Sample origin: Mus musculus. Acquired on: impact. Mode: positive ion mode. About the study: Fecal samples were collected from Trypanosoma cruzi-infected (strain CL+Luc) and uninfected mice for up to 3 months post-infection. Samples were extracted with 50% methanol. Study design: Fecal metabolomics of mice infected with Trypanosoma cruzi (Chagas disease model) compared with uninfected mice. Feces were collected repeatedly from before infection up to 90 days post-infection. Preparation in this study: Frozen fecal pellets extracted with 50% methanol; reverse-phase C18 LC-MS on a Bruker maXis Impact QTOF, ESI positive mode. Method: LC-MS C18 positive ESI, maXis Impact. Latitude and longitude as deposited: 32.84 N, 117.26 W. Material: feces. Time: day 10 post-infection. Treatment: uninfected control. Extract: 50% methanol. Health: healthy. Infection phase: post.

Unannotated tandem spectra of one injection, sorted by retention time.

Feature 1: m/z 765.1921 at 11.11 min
[
117.0960;57
157.1282;33
175.1369;36
233.1803;28
389.2545;31
409.2703;34
409.7730;29
410.2620;53
438.2906;41
439.2812;55
447.2955;45
449.2761;29
467.3119;50
468.3059;44
496.3327;33
497.3270;52
505.3383;31
526.3490;43
555.3642;36
563.3806;47
584.3903;33
613.4127;27
621.4223;45
679.4621;43
681.4442;32
737.5032;42
739.4869;28
765.1922;999
]

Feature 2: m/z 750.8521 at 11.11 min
[
117.0961;71
157.1269;45
175.1378;58
233.1793;39
380.2493;43
388.2495;39
389.2535;48
405.2506;44
409.2712;46
417.2703;43
424.2772;36
438.2919;56
446.2922;65
447.2946;65
463.2903;36
467.3163;46
475.3078;60
496.3319;41
504.3327;75
505.3365;61
525.3550;36
533.3518;46
562.3736;51
563.3795;49
621.4219;54
679.4659;52
737.5062;49
750.8515;999
]

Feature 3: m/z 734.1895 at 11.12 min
[
117.0960;300
175.1380;267
233.1781;225
395.2559;241
409.2717;231
419.2681;216
424.2775;299
438.2927;297
447.2969;292
453.2997;296
467.3151;217
477.3050;223
482.3191;277
482.8211;209
505.3397;298
511.3405;267
563.3810;211
621.4205;244
651.4341;213
679.4650;253
686.8053;360
687.1395;367
687.4804;242
709.4719;251
730.8349;594
731.1695;999
731.5018;711
731.8389;334
]

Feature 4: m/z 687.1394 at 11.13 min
[
117.0960;44
175.1371;31
186.1293;25
313.2015;24
351.2275;26
371.2423;24
380.2482;44
389.2531;58
409.2695;64
409.7720;28
438.2908;73
438.7921;33
447.2944;78
467.3118;62
467.8131;29
496.3323;58
496.8335;29
505.3359;68
525.3544;40
525.8544;25
554.3738;29
563.3782;60
621.4197;72
622.4221;24
679.4612;75
680.4657;29
685.4557;26
687.1395;999
]

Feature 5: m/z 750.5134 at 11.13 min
[
99.0866;31
117.0959;47
157.1257;28
175.1369;33
186.1273;27
380.2479;27
388.2461;30
389.2528;36
405.2473;36
409.2693;38
417.2674;32
438.2892;37
446.2890;52
447.2946;44
467.3114;35
475.3099;45
496.3338;28
504.3299;40
505.3368;45
533.3488;34
562.3701;29
563.3788;33
621.4198;32
637.4141;28
679.4587;38
695.4565;30
737.5043;39
750.5134;999
]

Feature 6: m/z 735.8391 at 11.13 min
[
117.0961;51
175.1368;39
186.1278;30
361.2222;36
389.2530;41
395.2564;34
409.2693;48
419.2640;47
424.2736;48
438.2906;37
447.2934;45
453.2933;46
467.3105;47
482.3159;52
482.8184;36
496.3317;36
505.3343;39
511.3370;44
511.8401;31
540.3589;30
563.3777;44
569.3810;35
621.4185;34
651.4297;35
679.4608;46
687.1399;44
709.4738;39
735.8380;999
]

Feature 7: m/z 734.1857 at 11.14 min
[
117.0958;786
157.1258;529
175.1372;810
389.2543;520
395.2515;669
409.2690;521
419.2624;735
424.2747;637
438.2910;608
447.2930;892
453.2950;838
467.3110;677
477.3054;678
482.3192;803
496.3317;544
505.3370;625
511.3375;609
540.3581;555
563.3749;596
593.3867;570
621.4221;663
651.4305;726
679.4642;618
687.1412;848
709.4710;609
730.8303;728
731.1620;999
731.5008;876
]

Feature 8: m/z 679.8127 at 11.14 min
[
99.0857;329
108.0902;225
115.0794;301
117.0957;866
157.1266;386
175.1371;620
186.1287;376
233.1781;464
313.2003;286
351.2284;271
371.2453;229
380.2477;423
389.2528;716
409.2683;485
438.2910;702
438.7935;222
447.2950;999
448.2960;216
467.3122;673
467.8139;277
496.3347;523
496.8356;210
505.3367;851
525.3506;398
563.3771;801
564.3811;211
621.4189;845
677.4095;261
]

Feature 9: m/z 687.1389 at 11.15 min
[
117.0958;42
175.1369;28
186.1283;23
313.2016;25
331.2116;21
351.2274;24
380.2484;44
389.2530;56
409.2694;65
409.7704;31
438.2906;70
438.7917;33
447.2939;78
467.3108;67
467.8141;36
496.3320;60
496.8328;30
505.3359;73
525.3526;44
525.8552;22
554.3733;30
563.3776;58
621.4188;66
622.4242;27
679.4614;82
680.4655;29
685.4538;30
687.1390;999
]

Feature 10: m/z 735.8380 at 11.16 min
[
99.0857;31
117.0958;50
175.1373;41
361.2216;29
380.2496;29
389.2544;36
395.2543;37
409.2690;45
419.2629;34
424.2746;50
438.2910;47
447.2939;41
453.2954;48
453.7985;30
467.3094;36
477.3042;29
482.3169;45
496.3331;32
505.3336;33
511.3380;39
525.3553;30
540.3601;39
621.4189;36
651.4279;30
679.4605;45
687.1377;36
709.4727;43
735.8375;999
]

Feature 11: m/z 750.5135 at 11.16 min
[
99.0850;25
117.0956;48
175.1373;32
380.2505;25
388.2462;29
389.2521;36
405.2483;29
409.2686;33
417.2675;31
438.2897;28
438.7932;26
446.2899;31
447.2956;42
463.2889;29
467.3102;37
475.3083;39
475.8099;30
496.3311;29
504.3293;46
505.3358;40
533.3511;32
533.8535;25
563.3767;36
621.4192;39
679.4603;36
695.4556;27
737.5014;38
750.5132;999
]

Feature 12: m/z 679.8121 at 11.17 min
[
99.0860;236
115.0802;331
117.0958;760
157.1100;226
157.1250;302
175.1368;529
186.1280;294
233.1784;354
313.2011;251
331.2111;227
351.2276;274
371.2428;198
380.2477;470
389.2531;722
409.2698;470
438.2904;646
447.2964;999
448.2988;220
467.3119;539
467.8102;226
496.3340;523
505.3353;931
506.3397;215
525.3534;281
554.3755;233
563.3770;799
621.4187;673
677.4074;201
]

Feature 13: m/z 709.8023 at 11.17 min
[
117.0969;24
424.2750;20
433.2767;22
447.2969;24
505.3332;28
563.3824;20
621.4182;23
686.8052;916
687.1384;999
687.4742;747
687.8098;350
688.1430;158
688.4786;40
697.2100;25
705.8091;22
706.1532;479
706.4869;704
706.7507;37
706.8206;516
707.1543;213
707.4785;206
707.7184;156
707.8316;27
707.9735;120
708.1587;29
708.2209;71
]

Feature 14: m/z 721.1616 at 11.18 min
[
117.0956;59
157.1257;39
175.1367;38
373.2406;39
402.2621;38
409.2672;46
431.2810;40
433.2773;48
438.2875;56
447.2938;50
460.3029;39
467.3087;51
489.3217;41
489.8241;37
496.3281;47
505.3365;45
518.3455;42
549.3629;38
563.3748;46
607.4012;40
621.4159;48
679.4597;46
701.4828;106
701.8134;128
702.1504;78
718.7258;44
718.9818;41
721.1615;999
]

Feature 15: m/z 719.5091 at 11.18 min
[
117.0960;205
175.1364;171
375.2353;136
389.2517;135
409.2701;137
431.2852;141
433.2784;176
438.2896;151
447.2951;207
460.3025;142
467.3110;167
489.3202;144
491.3183;160
496.3298;158
505.3322;148
518.3484;144
549.3640;144
607.4026;135
621.4164;144
665.4424;176
679.4608;200
701.4778;266
701.8131;231
716.1562;684
716.4893;999
716.8240;702
717.1626;326
717.4933;144
]

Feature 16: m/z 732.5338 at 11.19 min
[
99.0857;509
117.0959;978
157.1262;509
175.1366;679
233.1788;510
380.2490;570
389.2537;797
395.2532;862
409.2685;994
419.2617;653
424.2727;839
438.2903;810
447.2935;999
453.2972;817
467.3111;867
477.3047;631
482.3146;844
496.3320;684
505.3380;754
511.3376;689
540.3577;781
563.3765;828
569.3814;547
621.4184;820
651.4274;545
679.4600;875
706.4883;593
709.4727;769
]

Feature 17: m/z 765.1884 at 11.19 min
[
99.0845;32
117.0952;45
157.1257;39
175.1382;49
233.1790;33
389.2504;50
391.2282;38
409.2655;42
409.7724;31
410.2596;44
410.7610;34
438.2917;49
439.2827;54
447.2925;34
449.2730;34
467.3137;45
468.3061;36
496.3292;43
497.3173;34
497.8214;32
505.3331;51
526.3413;47
563.3769;40
621.4216;48
679.4600;42
681.4355;33
737.5013;49
765.1890;999
]

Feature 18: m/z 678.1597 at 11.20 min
[
99.0854;121
117.0958;329
157.1255;161
175.1372;261
233.1788;190
313.2027;136
351.2285;119
380.2467;239
389.2542;276
409.2683;301
438.2879;297
438.7913;167
447.2946;328
467.3090;344
467.8129;122
496.3332;268
496.8362;134
505.3359;356
525.3527;149
554.3759;117
563.3745;248
621.4193;252
674.4482;185
674.6996;999
674.9504;920
675.2037;638
675.4473;288
675.7007;127
]

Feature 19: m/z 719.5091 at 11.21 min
[
117.0955;822
157.1258;427
175.1363;466
373.2419;378
375.2346;375
389.2509;486
402.2596;408
409.2698;448
431.2841;534
433.2789;563
438.2898;504
447.2941;716
460.3034;552
467.3092;396
491.3211;579
496.3310;388
505.3353;539
518.3460;413
547.3623;404
563.3777;567
621.4193;397
665.4430;421
679.4590;500
701.4810;450
716.1565;812
716.4890;999
716.8248;741
717.1606;429
]

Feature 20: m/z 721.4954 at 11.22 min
[
117.0952;79
175.1365;53
373.2391;44
380.2486;44
389.2516;49
402.2603;65
409.2658;75
431.2794;74
433.2787;51
438.2891;67
447.2939;57
460.3048;75
467.3127;72
489.3229;77
491.3203;45
496.3316;51
505.3350;48
518.3451;60
525.3531;39
549.3627;43
563.3764;42
607.4024;40
621.4173;53
665.4431;51
679.4598;58
701.4783;60
701.8123;64
721.4957;999
]

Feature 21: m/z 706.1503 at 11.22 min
[
117.0957;83
175.1365;47
351.2263;48
380.2492;69
389.2503;92
409.2673;111
409.7701;46
438.2919;99
438.7906;45
447.2937;102
467.3093;103
467.8112;58
496.3307;85
505.3358;85
525.3513;64
554.3747;56
563.3779;80
621.4202;77
679.4607;99
686.8035;386
687.1379;431
687.4721;213
687.8049;93
688.1387;44
702.1452;41
702.4801;161
702.8194;111
706.1502;999
]

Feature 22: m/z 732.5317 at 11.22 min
[
117.0953;966
175.1362;742
361.2216;566
380.2497;550
389.2530;537
395.2551;478
409.2690;737
419.2635;698
424.2744;844
438.2903;682
447.2934;738
453.2949;733
467.3093;701
477.3033;491
482.3164;999
496.3304;510
505.3338;656
511.3362;743
535.3437;480
540.3553;478
563.3756;699
569.3779;521
621.4176;691
651.4302;565
679.4617;745
706.4829;888
706.8259;468
709.4708;648
]

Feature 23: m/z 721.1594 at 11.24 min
[
117.0959;49
175.1364;33
373.2406;30
375.2372;28
380.2469;38
389.2529;34
402.2598;48
409.2684;49
431.2811;43
433.2777;42
438.2887;41
447.2934;45
460.3018;50
467.3109;36
489.3222;50
491.3179;28
496.3308;36
505.3341;37
518.3453;31
525.3506;40
547.3619;26
549.3603;27
563.3744;36
607.4031;28
621.4213;43
665.4470;39
679.4579;39
721.1607;999
]

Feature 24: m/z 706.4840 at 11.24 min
[
117.0953;41
175.1375;43
186.1275;38
233.1771;36
313.2013;39
351.2264;34
380.2484;62
389.2541;64
409.2693;68
438.2886;86
438.7925;50
447.2928;86
467.3096;82
467.8085;36
496.3307;91
505.3347;64
525.3522;57
554.3730;42
563.3766;76
621.4196;69
679.4587;78
680.4641;35
686.8043;223
687.1382;204
687.4730;128
687.8085;57
702.8170;38
706.4846;999
]

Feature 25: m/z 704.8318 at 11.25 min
[
117.0950;119
175.1375;93
186.1281;78
313.2005;73
371.2403;59
380.2508;111
389.2511;124
409.2662;120
438.2890;136
438.7902;71
447.2932;148
467.3082;135
496.3322;112
496.8313;78
505.3344;110
525.3504;98
563.3750;135
621.4174;141
679.4609;155
680.4642;63
686.8035;234
687.1359;210
687.4742;94
701.4789;566
701.8137;999
702.1462;599
702.4794;306
702.8204;127
]

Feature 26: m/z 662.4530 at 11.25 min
[
87.0501;648
117.0948;999
133.0905;519
175.1372;628
226.9546;451
313.2015;431
389.2449;488
403.2505;442
409.2660;761
410.2624;528
424.2734;446
425.2638;437
431.2798;431
432.2729;497
435.2569;613
438.2920;624
446.2867;522
461.2904;608
467.3086;482
496.8316;480
511.3340;449
519.3317;653
563.3776;535
599.8909;482
659.4320;491
659.9304;821
660.1937;995
660.4353;744
]

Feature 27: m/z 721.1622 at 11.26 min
[
117.0961;48
175.1369;27
380.2491;29
389.2535;39
402.2615;41
409.2698;44
431.2816;54
433.2795;43
438.2906;48
447.2941;42
460.3026;48
460.8022;29
467.3097;50
489.3240;51
489.8255;27
491.3227;37
496.3345;35
505.3362;44
518.3442;37
525.3539;29
547.3655;33
549.3618;29
563.3797;38
607.4065;29
621.4199;36
665.4470;41
679.4620;38
721.1624;999
]

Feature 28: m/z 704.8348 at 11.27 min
[
117.0955;199
175.1371;163
186.1287;116
233.1775;101
371.2439;102
380.2506;154
389.2536;236
409.2703;264
438.2914;240
447.2954;289
467.3109;254
467.8138;112
496.3323;191
496.8352;105
505.3368;227
525.3535;167
563.3768;205
621.4182;228
679.4608;264
680.4675;115
686.8082;282
687.1390;221
687.4755;118
701.4810;599
701.8162;999
702.1481;592
702.4855;341
702.8194;127
]

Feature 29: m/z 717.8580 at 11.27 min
[
117.0957;857
175.1375;628
233.1775;529
373.2417;600
375.2363;594
380.2500;663
389.2528;797
402.2606;888
409.2690;846
431.2829;999
433.2811;680
438.2910;958
447.2975;838
460.3044;944
467.3125;842
489.3224;745
491.3214;616
496.3335;766
505.3369;947
518.3476;538
525.3521;526
547.3684;528
549.3619;586
563.3768;576
607.4045;670
621.4202;661
665.4489;755
679.4608;801
]

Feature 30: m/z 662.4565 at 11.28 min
[
87.0506;413
115.0812;474
117.0959;667
175.1367;694
226.9544;399
233.1793;382
403.2520;401
418.2629;395
432.2826;388
433.2716;417
438.2887;546
438.7951;532
439.7791;424
447.2872;482
454.2849;397
467.3200;442
468.3103;380
482.3093;378
489.3175;413
490.3110;469
540.3677;434
563.3743;411
576.3859;422
621.4113;498
659.4442;519
659.9382;577
660.1869;999
660.4383;681
]

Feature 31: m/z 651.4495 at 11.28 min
[
117.0958;277
133.0918;201
175.1370;315
381.2415;229
388.2490;264
405.2445;225
410.2597;228
417.2685;224
424.2724;288
439.2823;202
446.2845;268
447.2937;223
461.2887;263
468.2996;284
475.3056;293
490.3108;256
504.3276;338
526.3451;325
533.3558;207
562.3713;224
570.3685;212
584.3859;227
648.4416;547
648.9297;548
649.1837;633
649.4296;999
649.6863;301
649.9429;212
]

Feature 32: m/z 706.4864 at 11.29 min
[
117.0957;56
175.1378;38
186.1285;34
351.2268;31
371.2435;30
380.2491;58
389.2517;65
409.2690;71
409.7723;31
438.2906;102
438.7927;40
447.2951;85
467.3123;96
467.8126;45
496.3336;66
496.8356;38
505.3355;68
525.3539;51
525.8544;32
554.3731;39
563.3784;58
621.4197;66
679.4623;77
680.4658;33
686.8040;50
687.1400;56
687.4726;31
706.4872;999
]

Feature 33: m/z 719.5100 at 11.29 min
[
117.0956;999
157.1263;557
175.1371;866
373.2403;618
375.2377;622
380.2493;519
389.2530;716
402.2621;644
409.2694;814
431.2810;877
433.2770;899
438.2892;723
438.7940;546
447.2944;982
460.3032;908
467.3123;835
489.3239;903
491.3195;650
496.3347;787
505.3364;799
518.3452;656
547.3689;583
549.3630;528
563.3779;796
607.4039;633
621.4186;749
665.4457;832
679.4604;866
]

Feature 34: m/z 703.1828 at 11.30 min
[
117.0955;523
175.1377;541
186.1277;302
233.1778;351
313.2017;324
351.2281;366
380.2490;637
389.2528;697
409.2704;834
409.7708;428
438.2903;890
438.7918;387
447.2945;941
467.3113;909
467.8145;473
496.3318;771
496.8349;425
505.3358;896
525.3517;539
525.8542;362
554.3738;339
563.3807;599
583.3937;301
621.4189;807
622.4241;330
679.4629;915
680.4634;308
701.4789;999
]

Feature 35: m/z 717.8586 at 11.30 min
[
117.0957;870
175.1369;599
233.1785;457
373.2416;521
375.2372;610
380.2509;608
389.2539;716
402.2644;860
409.2712;669
431.2824;999
433.2797;895
438.2896;999
447.2952;696
460.3022;833
467.3105;844
489.3224;695
491.3206;574
496.3333;663
505.3361;817
518.3444;663
525.3531;465
547.3634;612
549.3608;638
563.3778;758
607.4073;551
621.4201;758
665.4470;668
679.4599;741
]

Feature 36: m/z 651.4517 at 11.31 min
[
117.0941;399
133.0893;539
175.1355;414
177.1127;392
226.9566;484
389.2448;343
395.2613;423
403.2480;367
410.2654;466
431.2764;379
432.2705;560
439.2830;396
468.3008;370
475.3098;412
482.3155;444
489.3224;515
490.8175;354
511.3395;488
511.8341;370
526.3486;390
540.3632;367
598.4031;407
648.1054;329
648.4337;495
648.9319;614
649.1808;999
649.4315;952
649.6863;425
]

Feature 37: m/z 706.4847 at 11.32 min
[
117.0951;47
175.1369;31
186.1280;30
313.2010;29
351.2271;31
380.2477;56
380.7498;25
389.2525;65
409.2691;68
409.7711;31
438.2886;77
438.7917;43
447.2934;78
467.3111;84
467.8112;41
496.3305;69
496.8340;33
505.3351;69
525.3521;51
525.8544;31
554.3731;38
563.3766;67
621.4184;67
679.4611;71
680.4624;26
686.8015;25
687.1368;28
706.4856;999
]

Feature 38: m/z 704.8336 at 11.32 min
[
117.0956;630
157.1087;285
157.1250;283
175.1372;503
186.1282;368
233.1781;327
313.2000;324
351.2256;286
380.2485;470
389.2518;715
409.2691;875
438.2898;882
438.7924;359
447.2945;999
467.3121;805
467.8112;434
496.3307;650
496.8312;436
505.3353;887
525.3531;550
554.3740;357
563.3765;666
621.4180;783
679.4608;913
680.4653;313
701.4792;384
701.8146;548
702.1486;362
]

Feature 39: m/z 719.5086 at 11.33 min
[
115.0799;435
117.0955;764
157.1263;508
175.1365;706
186.1275;427
233.1774;430
375.2366;517
380.2491;519
389.2530;675
402.2622;638
409.2700;720
431.2826;812
433.2774;766
438.2908;694
447.2928;999
460.3026;719
467.3120;785
489.3214;883
491.3204;602
496.3317;525
505.3356;874
518.3444;665
549.3608;615
563.3764;575
607.4046;548
621.4183;742
665.4443;641
679.4589;805
]

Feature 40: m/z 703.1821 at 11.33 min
[
117.0956;544
175.1364;541
186.1284;386
233.1779;343
313.2012;347
351.2275;358
371.2424;307
380.2478;699
389.2531;717
409.2691;942
409.7698;418
438.2891;976
438.7909;422
447.2935;999
467.3106;859
467.8112;436
496.3309;776
496.8336;394
505.3344;751
525.3507;581
554.3734;375
563.3757;712
621.4167;842
679.4600;906
680.4641;352
700.2182;404
700.4719;352
701.4797;403
]

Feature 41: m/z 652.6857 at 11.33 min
[
117.0972;31
133.0897;36
157.1259;28
175.1371;44
396.2397;35
402.2581;25
431.2756;25
438.2935;26
447.2892;36
460.2991;29
461.2921;37
463.2862;25
482.3174;35
489.8229;26
490.3210;31
511.3344;28
511.8346;26
526.8447;27
540.3597;26
554.3820;35
555.3615;28
562.3704;27
563.3712;30
599.3876;27
606.3961;35
613.3954;25
649.4330;26
652.6860;999
]

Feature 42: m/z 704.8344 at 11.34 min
[
117.0956;670
175.1377;558
186.1282;359
233.1781;335
313.2021;308
351.2282;318
371.2438;302
380.2474;540
389.2536;724
409.2690;761
409.7713;376
438.2906;919
438.7914;404
447.2946;956
467.3109;766
467.8139;417
496.3308;801
496.8337;353
505.3360;838
525.3531;558
525.8560;392
554.3737;395
563.3768;784
583.3927;291
621.4207;795
622.4241;286
679.4617;999
680.4656;380
]

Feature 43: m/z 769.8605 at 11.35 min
[
99.0856;30
117.0957;48
157.1268;30
175.1381;38
226.9553;28
389.2515;30
405.2457;27
409.2716;36
417.2640;32
438.2925;32
446.2886;29
447.2946;35
467.3130;43
475.3084;36
504.3275;53
505.3387;32
525.3528;27
533.3510;37
562.3743;36
563.3784;33
621.4226;29
679.4585;29
720.8250;30
721.1657;28
721.5020;26
737.5029;39
753.4982;35
769.8604;999
]

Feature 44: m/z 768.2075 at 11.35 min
[
117.0959;999
157.1266;616
175.1370;840
226.9547;585
233.1789;445
389.2555;471
409.2727;503
417.2675;473
438.2900;537
446.2890;586
447.2954;660
475.3067;468
496.3296;535
504.3305;592
505.3358;542
511.3377;469
533.3522;535
563.3742;500
621.4161;490
695.4559;458
720.8299;519
721.1621;613
737.4988;719
753.4960;473
764.5192;433
764.8575;797
765.1879;798
765.5212;647
]

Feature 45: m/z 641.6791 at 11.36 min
[
115.0793;37
117.0959;36
133.0899;43
157.1287;31
374.2329;33
417.2596;36
424.2731;44
446.2851;48
461.2873;33
467.3065;35
482.3170;37
489.3271;41
491.3190;34
511.8431;30
519.3362;40
526.3423;33
533.3474;39
547.3594;36
555.3671;31
569.3724;43
576.3879;36
577.3734;52
637.4156;33
638.1686;44
638.4247;50
638.6750;42
639.4193;33
641.6793;999
]

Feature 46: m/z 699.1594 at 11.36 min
[
87.0496;201
115.0801;209
117.0966;536
157.1081;210
157.1263;269
175.1364;528
186.1283;257
233.1791;333
313.2022;295
371.2410;201
380.2464;371
389.2526;523
409.2696;543
438.2905;661
438.7908;233
447.2953;999
467.3134;610
467.8129;228
496.3324;469
496.8355;221
505.3368;766
525.3535;271
554.3762;215
563.3761;652
564.3818;212
621.4210;634
679.4615;604
680.4647;226
]

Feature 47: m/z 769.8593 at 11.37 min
[
99.0865;28
117.0955;47
157.1257;28
175.1359;39
388.2462;29
389.2533;33
417.2660;28
438.2908;47
446.2878;49
447.2911;40
467.3064;30
475.3083;33
496.3289;28
504.3255;42
504.8298;27
505.3342;40
525.3526;28
533.3516;33
563.3762;31
579.3764;28
621.4176;33
679.4575;29
695.4612;28
720.8284;28
721.1605;34
721.4927;31
737.5012;42
769.8598;999
]

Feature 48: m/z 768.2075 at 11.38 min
[
99.0850;626
115.0791;439
117.0954;999
157.1258;546
175.1374;839
233.1783;461
388.2456;635
409.2682;461
417.2676;785
438.2870;798
446.2879;652
447.2934;740
467.3132;788
475.3073;674
496.3334;487
504.3273;520
505.3349;605
521.3297;443
533.3454;486
562.3708;594
563.3766;509
591.3888;427
621.4161;540
679.4561;659
721.4937;565
737.5033;709
753.4971;519
765.5180;445
]

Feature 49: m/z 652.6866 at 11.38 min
[
89.0635;29
99.0866;31
117.0966;40
133.0907;36
175.1362;45
177.1138;39
389.2527;35
395.2513;26
409.2659;27
446.2870;28
467.3090;46
469.2868;29
475.3099;35
476.3015;35
482.3189;27
490.3173;32
496.3342;40
525.3596;43
526.3516;34
547.3607;35
554.3696;44
583.8914;26
606.3948;31
639.4000;27
649.4229;37
650.4340;28
652.6849;999
]

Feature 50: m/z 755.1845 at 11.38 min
[
117.0950;55
157.1256;34
175.1367;45
186.1273;33
389.2528;39
395.2533;42
409.2695;47
419.2617;37
424.2734;48
438.2890;57
447.2951;46
453.2951;55
467.3116;47
482.3161;65
496.3298;37
505.3381;36
511.3354;35
525.3542;36
540.3552;42
679.4628;39
706.1513;68
706.4861;77
706.8188;39
709.4711;42
735.8400;46
736.1692;38
737.5079;41
755.1847;999
]

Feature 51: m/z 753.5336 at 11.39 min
[
117.0950;543
157.1270;294
175.1369;440
186.1277;240
366.2317;230
395.2532;268
419.2633;373
424.2762;292
438.2884;298
447.2921;365
453.2969;319
467.3095;429
482.3145;353
505.3351;308
511.3350;299
525.3516;226
621.4167;326
679.4625;297
706.1523;529
706.4877;743
706.8215;423
709.4751;307
735.8352;260
737.4985;255
750.1787;528
750.5118;999
750.8416;546
751.1792;287
]
